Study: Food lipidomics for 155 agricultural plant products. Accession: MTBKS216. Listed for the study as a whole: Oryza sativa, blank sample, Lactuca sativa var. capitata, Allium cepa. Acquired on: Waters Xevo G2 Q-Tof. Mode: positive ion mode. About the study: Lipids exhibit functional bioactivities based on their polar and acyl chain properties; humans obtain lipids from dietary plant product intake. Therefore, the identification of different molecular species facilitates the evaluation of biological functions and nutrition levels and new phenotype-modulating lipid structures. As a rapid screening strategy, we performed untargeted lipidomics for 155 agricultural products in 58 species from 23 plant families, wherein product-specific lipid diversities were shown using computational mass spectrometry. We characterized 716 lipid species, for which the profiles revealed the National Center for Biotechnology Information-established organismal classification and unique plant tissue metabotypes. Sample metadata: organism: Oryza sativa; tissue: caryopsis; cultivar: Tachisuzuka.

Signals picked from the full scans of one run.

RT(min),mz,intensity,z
6.97,508.5421,8.5e2,-
6.97,985.8187,7.9e2,-
6.98,861.7472,1.9e3,-
6.98,862.7358,1.2e3,-
6.98,937.7160,1.1e3,-
6.98,444.3943,7.6e2,-
6.98,195.1292,6.1e2,-
6.98,225.1113,6.1e2,-
6.98,1052.8688,6.0e2,-
6.99,928.7832,1.7e3,-
6.99,207.1646,6.3e2,-
7.00,171.1483,1.3e3,-
7.00,943.8196,7.3e2,-
7.00,892.7773,6.9e2,-
7.01,229.1425,8.2e2,-
7.02,255.1561,1.2e3,-
7.02,213.1117,7.1e2,-
7.02,927.7624,6.6e2,-
7.04,251.1856,1.5e3,-
7.04,185.1198,6.7e2,-
7.05,153.0896,8.1e2,-
7.05,908.7758,1.6e3,-
7.05,420.3189,1.5e3,-
7.05,399.3444,1.3e3,-
7.05,928.7939,7.2e2,-
7.05,726.6247,6.6e2,-
7.06,881.7596,1.5e3,-
7.06,170.1333,1.4e3,-
7.06,129.1026,1.3e3,-
7.06,211.1319,1.1e3,-
7.06,934.7760,6.7e2,1
7.06,449.3402,6.6e2,-
7.06,519.2948,6.3e2,-
7.06,670.6309,6.2e2,-
7.06,188.9595,1.4e3,-
7.06,207.1614,9.0e2,-
7.06,413.2661,7.4e2,-
7.06,437.4726,6.5e2,-
7.07,251.1834,1.6e3,-
7.07,193.1440,1.1e3,-
